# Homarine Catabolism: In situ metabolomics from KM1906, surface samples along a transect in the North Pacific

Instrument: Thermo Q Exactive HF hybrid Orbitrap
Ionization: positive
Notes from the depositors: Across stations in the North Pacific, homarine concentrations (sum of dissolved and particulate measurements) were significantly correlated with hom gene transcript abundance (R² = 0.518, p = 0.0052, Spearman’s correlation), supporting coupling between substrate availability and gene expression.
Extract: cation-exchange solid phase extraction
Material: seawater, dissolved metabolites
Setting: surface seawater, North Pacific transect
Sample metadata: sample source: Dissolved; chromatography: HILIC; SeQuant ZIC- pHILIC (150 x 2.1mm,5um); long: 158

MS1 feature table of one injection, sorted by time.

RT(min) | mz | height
13.25 | 474.894 | 7.7e4
13.25 | 191.988 | 3.1e4
13.25 | 84.081 | 1.6e4
13.25 | 315.301 | 1.5e4
13.26 | 202.922 | 9.6e4
13.26 | 315.921 | 3.5e4
13.26 | 77.039 | 3.4e4
13.26 | 240.069 | 1.8e4
13.26 | 128.082 | 1.7e4
13.26 | 128.144 | 1.5e4
13.28 | 479.864 | 2.3e4
13.28 | 76.076 | 2.1e4
13.28 | 212.033 | 1.8e4
13.28 | 73.040 | 1.8e4
13.28 | 165.068 | 1.6e4
13.28 | 106.053 | 1.6e4
13.30 | 375.938 | 2.0e4
13.30 | 179.064 | 1.8e4
13.30 | 480.862 | 1.7e4
13.30 | 109.076 | 1.7e4
13.30 | 108.045 | 1.5e4
13.31 | 168.946 | 9.4e4
13.31 | 97.040 | 6.2e4
13.31 | 202.933 | 2.3e4
13.31 | 473.897 | 2.2e4
13.31 | 304.937 | 1.7e4
13.31 | 121.076 | 1.7e4
13.31 | 360.181 | 1.6e4
13.33 | 125.038 | 3.2e4
13.33 | 133.134 | 1.6e4
13.33 | 108.081 | 1.6e4
13.33 | 250.892 | 1.6e4
13.33 | 143.011 | 1.5e4
13.34 | 261.144 | 1.8e4
13.34 | 136.076 | 1.7e4
13.36 | 356.280 | 1.7e4
13.36 | 404.859 | 1.6e4
13.37 | 440.906 | 1.8e4
13.37 | 477.869 | 1.6e4
13.39 | 249.185 | 1.8e4
13.39 | 252.046 | 1.7e4
13.39 | 393.958 | 1.7e4
13.41 | 334.090 | 2.1e4
13.41 | 333.056 | 2.0e4
13.41 | 260.981 | 1.9e4
13.41 | 153.077 | 1.9e4
13.41 | 88.022 | 1.7e4
13.41 | 272.143 | 1.6e4
13.41 | 105.034 | 1.5e4
13.41 | 110.060 | 1.5e4
13.42 | 96.958 | 6.8e4
13.42 | 200.982 | 4.9e4
13.42 | 166.065 | 2.1e4
13.44 | 457.880 | 3.0e4
13.44 | 222.040 | 2.2e4
13.44 | 476.891 | 1.7e4
13.45 | 244.947 | 2.1e4
13.47 | 158.118 | 1.5e4
13.48 | 124.042 | 2.9e4
13.50 | 218.009 | 2.0e4
13.50 | 186.953 | 1.8e4
13.51 | 399.891 | 5.0e4
13.51 | 222.964 | 3.8e4
13.51 | 475.894 | 2.7e4
13.51 | 556.843 | 1.7e4
13.53 | 77.039 | 3.1e4
13.53 | 323.910 | 1.7e4
13.56 | 397.916 | 3.7e4
13.56 | 502.881 | 2.4e4
13.56 | 198.950 | 2.0e4
13.56 | 482.837 | 1.9e4
13.56 | 344.892 | 1.8e4
13.56 | 101.060 | 1.6e4
13.56 | 183.161 | 1.5e4
13.56 | 193.002 | 1.5e4
13.58 | 382.877 | 5.8e4
13.58 | 469.939 | 4.4e4
13.58 | 395.920 | 3.5e4
13.58 | 288.290 | 1.5e4
13.59 | 144.928 | 9.6e4
13.59 | 401.887 | 6.5e4
13.61 | 208.127 | 1.7e4
13.61 | 158.118 | 1.6e4
13.61 | 233.123 | 1.5e4
13.61 | 71.050 | 1.5e4
13.62 | 322.910 | 7.4e4
13.62 | 422.870 | 4.5e4
13.62 | 352.909 | 1.5e4
13.62 | 362.929 | 1.5e4
13.66 | 220.925 | 2.7e4
13.66 | 227.255 | 2.0e4
13.66 | 117.139 | 1.5e4
13.69 | 318.897 | 1.6e4
13.70 | 142.948 | 3.2e4
13.72 | 393.958 | 1.6e4
13.72 | 582.839 | 1.6e4
13.73 | 391.961 | 8.8e4
13.75 | 122.007 | 4.4e4
13.75 | 390.964 | 2.5e4
13.75 | 164.930 | 2.1e4
